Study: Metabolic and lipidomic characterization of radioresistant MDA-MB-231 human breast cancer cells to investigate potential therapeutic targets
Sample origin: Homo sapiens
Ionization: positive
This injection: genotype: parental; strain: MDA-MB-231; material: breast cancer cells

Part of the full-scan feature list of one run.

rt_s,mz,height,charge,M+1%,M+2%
39,800.5,4.0e4,-,-,-
39,1013.4,3.9e4,-,-,-
39,819.8,3.7e4,-,-,-
39,611.0,3.1e4,-,-,-
39,720.6,2.8e4,-,-,-
39,508.8,2.5e4,-,-,-
39,785.8,2.5e4,-,-,-
39,762.8,2.5e4,1,65,-
39,816.6,2.2e4,-,-,-
39,788.3,6.5e4,1,38,-
39,507.7,4.1e4,-,-,-
39,594.9,3.6e4,-,-,-
39,608.6,2.6e4,-,-,-
39,593.2,2.5e4,-,-,-
39,1013.9,2.4e4,1,57,-
39,578.9,2.4e4,-,-,-
39,787.9,7.6e4,-,-,-
39,801.4,5.7e4,-,-,-
39,804.3,4.8e4,1,44,-
39,786.1,4.1e4,-,-,-
39,758.6,3.9e4,-,-,-
39,1013.6,3.7e4,1,41,-
39,820.5,3.0e4,-,-,-
39,1036.4,2.4e4,-,-,-
39,579.2,2.3e4,-,-,-
39,810.7,2.2e4,-,-,-
39,796.4,2.1e4,-,-,-
42,761.2,2.7e4,1,49,23
48,761.8,2.9e4,1,61,-
48,788.7,2.2e4,1,68,-
48,802.6,2.2e4,1,69,27
56,787.8,2.9e4,1,18,29
66,506.7,2.4e4,1,42,-
68,1012.8,6.1e4,-,-,-
68,805.3,3.2e4,1,16,-
68,762.9,3.1e4,-,-,-
68,804.8,3.1e4,1,16,-
68,789.7,3.0e4,1,79,-
68,763.4,3.0e4,1,65,-
68,789.0,2.9e4,-,-,-
68,804.5,2.8e4,-,-,-
68,790.2,2.7e4,-,-,-
68,806.3,2.7e4,-,-,-
68,762.0,2.7e4,-,-,-
68,803.9,2.6e4,-,-,-
68,790.6,2.4e4,-,-,-
68,788.2,2.3e4,-,-,-
68,803.4,2.3e4,-,-,-
68,806.9,2.3e4,-,-,-
68,821.3,2.3e4,1,74,-
68,761.3,2.2e4,-,-,-
72,506.7,2.9e4,-,-,-
72,761.4,3.3e4,1,54,-
72,804.0,3.3e4,1,54,-
72,788.2,2.8e4,1,62,-
72,1011.8,2.4e4,-,-,-
72,802.0,2.3e4,-,-,-
75,1013.1,5.0e4,-,-,-
75,805.1,2.7e4,-,-,-
75,804.3,2.6e4,-,-,-
75,806.5,2.6e4,1,60,-
75,789.5,2.4e4,-,-,-
75,790.4,2.4e4,-,-,-
75,803.6,2.3e4,-,-,-
75,762.9,2.3e4,-,-,-
75,790.8,2.2e4,-,-,-
75,788.5,2.2e4,-,-,-
75,763.6,2.2e4,-,-,-
75,762.4,2.2e4,-,-,-
76,506.6,5.2e4,1,44,-
78,506.5,4.3e4,-,-,-
78,760.5,3.3e4,-,-,-
78,1011.3,3.3e4,1,81,-
78,786.6,2.8e4,-,-,-
78,786.9,2.5e4,-,-,-
78,732.5,2.2e4,1,18,-
78,761.2,8.1e4,1,41,-
78,1011.8,7.6e4,1,81,-
78,507.6,6.2e4,1,39,15
78,803.8,6.1e4,1,63,22
78,507.3,5.9e4,-,-,-
78,787.9,4.5e4,1,74,-
78,733.2,4.5e4,1,37,-
78,762.1,4.2e4,1,64,-
78,787.3,4.1e4,1,72,-
78,801.6,3.9e4,1,75,-
78,802.1,3.7e4,1,78,-
78,819.7,3.3e4,1,58,-
78,759.3,2.5e4,1,56,-
78,788.7,2.5e4,-,-,-
78,1013.5,4.6e4,-,-,-
78,820.4,2.5e4,-,-,-
78,789.7,2.5e4,-,-,-
80,806.0,2.5e4,1,77,-
80,806.7,2.5e4,1,76,-
80,1012.3,6.7e4,1,74,-
80,788.8,4.0e4,1,71,-
80,787.5,4.0e4,-,-,-
80,820.4,3.3e4,1,65,-
80,806.4,2.4e4,1,78,-
80,761.6,6.7e4,1,55,-
80,804.3,6.0e4,-,-,-
80,788.4,5.2e4,1,73,-
80,802.2,5.1e4,1,64,-
80,820.1,3.9e4,1,65,-
80,733.7,3.3e4,1,65,-
80,508.0,3.1e4,-,-,-
82,760.6,5.1e4,-,-,-
82,1011.5,3.7e4,-,-,-
82,787.6,2.5e4,-,-,-
82,761.5,6.6e4,1,17,22
82,788.3,4.9e4,1,64,-
82,804.2,4.9e4,1,22,26
82,1012.1,4.3e4,1,71,-
82,802.0,3.9e4,-,-,-
82,762.5,3.6e4,1,40,-
82,733.6,3.5e4,1,54,-
82,787.3,3.5e4,1,50,-
82,820.0,3.2e4,1,56,-
82,508.2,2.9e4,1,15,-
82,805.1,2.6e4,1,50,19
82,759.4,2.4e4,-,-,-
83,1011.3,4.2e4,1,72,-
83,802.7,3.5e4,1,70,-
83,786.5,3.2e4,-,-,-
83,800.8,2.7e4,1,81,-
83,819.1,2.7e4,1,73,-
83,732.5,2.4e4,-,-,-
83,802.3,2.4e4,-,-,-
83,609.1,2.4e4,-,-,-
83,610.9,2.4e4,1,60,-
83,787.9,2.4e4,1,55,27
83,611.3,2.1e4,-,-,-
83,506.7,5.4e4,-,-,-
83,803.1,3.4e4,1,70,-
86,802.6,3.1e4,-,-,-
86,800.5,2.2e4,-,-,-
86,594.9,2.2e4,1,44,28
86,614.8,2.2e4,1,63,-
86,803.0,3.5e4,1,64,26
86,1010.9,2.9e4,1,70,-
86,732.5,2.8e4,1,50,-
86,1012.8,2.6e4,1,51,20
86,801.1,2.4e4,-,-,-
86,801.3,2.3e4,-,-,-
86,761.2,4.5e4,-,-,-
86,733.3,2.6e4,1,62,-
86,803.7,2.6e4,-,-,-
87,506.6,6.5e4,-,-,-
87,760.6,4.7e4,-,-,-
87,1013.3,2.6e4,-,-,-
88,801.2,2.8e4,-,-,-
88,802.3,2.6e4,-,-,-
88,818.9,2.3e4,1,53,-
88,610.9,2.3e4,1,61,-
89,506.6,5.6e4,1,42,17
89,760.6,5.4e4,1,48,21
89,786.8,3.3e4,1,62,-
89,803.0,3.3e4,1,67,-
89,732.5,3.0e4,1,51,-
89,1010.7,2.9e4,-,-,-
89,787.6,2.7e4,1,59,24
89,800.9,2.5e4,1,64,-
89,803.9,2.1e4,1,62,-
89,1011.8,3.7e4,1,29,-
89,1012.5,3.6e4,1,36,-
89,1012.1,3.5e4,1,70,-
89,787.1,3.5e4,1,59,-
89,786.4,3.2e4,-,-,-
89,1011.2,4.4e4,-,-,-
89,803.5,2.8e4,1,51,-
101,760.5,2.6e4,-,-,-
101,506.6,2.5e4,-,-,-
101,803.3,2.3e4,-,-,-
101,802.9,2.1e4,1,41,-
101,1011.5,2.1e4,1,59,-
101,761.5,3.4e4,1,61,27
101,804.1,3.3e4,1,54,27
101,788.3,2.9e4,1,66,-
101,802.1,2.7e4,-,-,-
101,787.4,2.1e4,-,-,-
104,761.7,2.6e4,1,52,-
105,1010.9,4.3e4,-,-,-
105,802.5,2.9e4,-,-,-
105,819.0,2.8e4,1,60,-
105,801.2,2.5e4,-,-,-
105,1011.3,5.6e4,1,67,-
105,506.7,5.3e4,1,47,23
105,760.5,4.2e4,1,69,-
105,760.8,3.9e4,1,74,-
105,803.0,3.8e4,-,-,-
105,787.1,3.5e4,1,79,-
105,732.6,2.5e4,1,51,-
105,819.3,2.4e4,1,68,-
105,800.4,2.2e4,-,-,-
105,1011.5,4.3e4,1,87,-
105,786.4,3.2e4,-,-,-
105,803.3,2.9e4,-,-,-
105,761.4,2.3e4,-,-,-
105,802.2,2.2e4,-,-,-
106,762.5,3.6e4,1,12,-
106,763.9,3.3e4,-,-,-
106,762.9,3.2e4,-,-,-
106,805.5,3.2e4,1,79,19
106,805.1,3.1e4,1,82,-
106,789.3,3.0e4,-,-,-
106,804.8,3.0e4,1,22,-
106,789.0,2.9e4,1,25,-
106,789.7,2.9e4,1,79,19
106,804.3,2.9e4,-,-,-
106,790.3,2.8e4,1,66,-
106,806.0,2.8e4,-,-,-
106,821.3,2.2e4,1,82,-
113,610.5,2.5e4,-,-,-
113,611.3,2.4e4,1,26,-
113,592.9,2.4e4,-,-,-
113,610.8,2.3e4,1,62,27
113,609.2,2.2e4,-,-,-
113,615.3,2.2e4,1,54,-
116,612.0,2.2e4,-,-,-
